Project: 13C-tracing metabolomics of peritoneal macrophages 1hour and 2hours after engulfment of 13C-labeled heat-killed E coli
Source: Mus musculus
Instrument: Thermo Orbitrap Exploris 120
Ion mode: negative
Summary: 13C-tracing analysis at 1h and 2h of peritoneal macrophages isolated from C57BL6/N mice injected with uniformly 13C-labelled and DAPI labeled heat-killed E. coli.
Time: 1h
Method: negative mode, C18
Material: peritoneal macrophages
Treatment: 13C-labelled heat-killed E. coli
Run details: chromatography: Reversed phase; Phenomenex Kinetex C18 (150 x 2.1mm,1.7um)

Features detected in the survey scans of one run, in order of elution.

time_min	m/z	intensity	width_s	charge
2.23	65.014	2.7e5	14	-
2.23	389.254	2.5e5	4	-
2.23	369.267	2.1e5	4	-
2.23	595.370	2.0e5	3	-
2.23	847.646	1.9e5	3	-
2.23	549.383	1.7e5	3	-
2.23	587.239	1.5e5	3	-
2.23	723.478	1.3e5	1	-
2.23	847.523	5.1e5	1	-
2.23	585.528	4.3e5	4	-
2.23	363.185	4.2e5	2	-
2.23	457.212	4.0e5	8	-
2.23	611.330	3.8e5	5	-
2.23	677.449	3.6e5	13	-
2.23	405.286	3.5e5	9	-
2.23	481.302	3.5e5	9	-
2.23	739.534	3.3e5	1	-
2.23	375.273	2.8e5	7	-
2.23	548.425	2.2e5	11	-
2.23	97.579	1.8e5	15	-
2.23	641.571	1.5e5	4	-
2.23	385.153	1.4e5	1	-
2.24	602.446	7.9e5	1	1
2.24	474.388	7.1e5	11	-
2.24	594.376	6.7e5	12	-
2.24	93.501	6.4e5	1	-
2.24	93.612	3.5e5	1	-
2.24	561.438	3.2e5	2	-
2.24	790.539	2.5e5	2	-
2.24	425.175	1.6e5	3	-
2.24	439.183	1.4e5	2	-
2.24	143.071	1.4e5	1	-
2.24	76.300	1.1e5	4	-
2.24	551.363	2.8e5	4	-
2.24	763.535	2.7e5	2	-
2.24	783.501	1.6e5	5	-
2.24	905.518	3.8e5	1	-
2.24	197.155	2.9e5	2	-
2.24	390.276	2.3e5	4	-
2.24	613.401	1.5e5	2	-
2.24	535.349	1.4e5	2	-
2.25	758.498	5.1e5	8	-
2.25	433.167	4.4e5	7	-
2.25	917.428	3.1e5	2	-
2.25	270.216	2.3e5	4	-
2.25	93.824	2.3e5	5	-
2.25	345.243	1.5e5	2	-
2.25	654.462	1.3e5	3	-
2.25	134.865	1.2e5	3	-
2.25	221.121	6.7e5	9	-
2.25	367.272	5.5e5	2	-
2.25	418.344	3.3e5	13	-
2.25	516.391	2.2e5	5	-
2.25	404.328	2.1e5	2	-
2.25	596.458	1.9e5	2	-
2.25	823.547	1.7e5	6	-
2.25	579.390	1.7e5	1	-
2.26	341.270	3.2e5	3	-
2.26	455.277	2.9e5	14	-
2.26	475.382	2.4e5	4	-
2.26	372.294	2.3e5	6	-
2.26	97.327	1.9e5	15	-
2.26	343.995	1.7e5	3	-
2.26	594.451	1.0e5	1	-
2.26	389.335	4.4e5	4	-
2.26	348.203	2.5e5	4	-
2.26	241.073	2.4e5	6	-
2.26	409.262	2.2e5	16	-
2.26	395.239	2.2e5	8	-
2.26	820.562	2.1e5	9	-
2.26	241.217	1.6e5	5	-
2.26	785.671	1.5e5	3	-
2.27	616.461	7.5e5	2	1
2.27	873.538	7.4e5	1	1
2.27	96.503	5.5e5	1	-
2.27	688.581	3.9e5	4	-
2.27	816.531	3.2e5	5	-
2.27	594.953	2.6e5	3	-
2.27	759.501	2.4e5	8	-
2.27	121.030	2.2e5	12	-
2.27	864.573	2.1e5	3	-
2.27	731.437	1.7e5	2	-
2.27	863.564	1.5e5	3	-
2.27	411.234	4.6e5	10	-
2.27	344.170	4.0e5	3	-
2.27	855.503	4.0e5	2	1
2.27	491.359	3.7e5	4	-
2.27	831.502	3.3e5	2	-
2.27	523.217	3.1e5	2	-
2.27	849.538	3.0e5	2	1
2.27	613.033	2.4e5	2	-
2.27	671.466	1.7e5	4	-
2.28	375.310	4.9e5	2	-
2.28	93.725	3.1e5	3	-
2.28	435.164	3.0e5	6	-
2.28	717.472	2.7e5	2	1
2.28	598.370	1.8e5	3	-
2.28	339.236	1.6e5	3	-
2.28	812.542	6.9e5	10	-
2.28	805.503	6.3e5	1	1
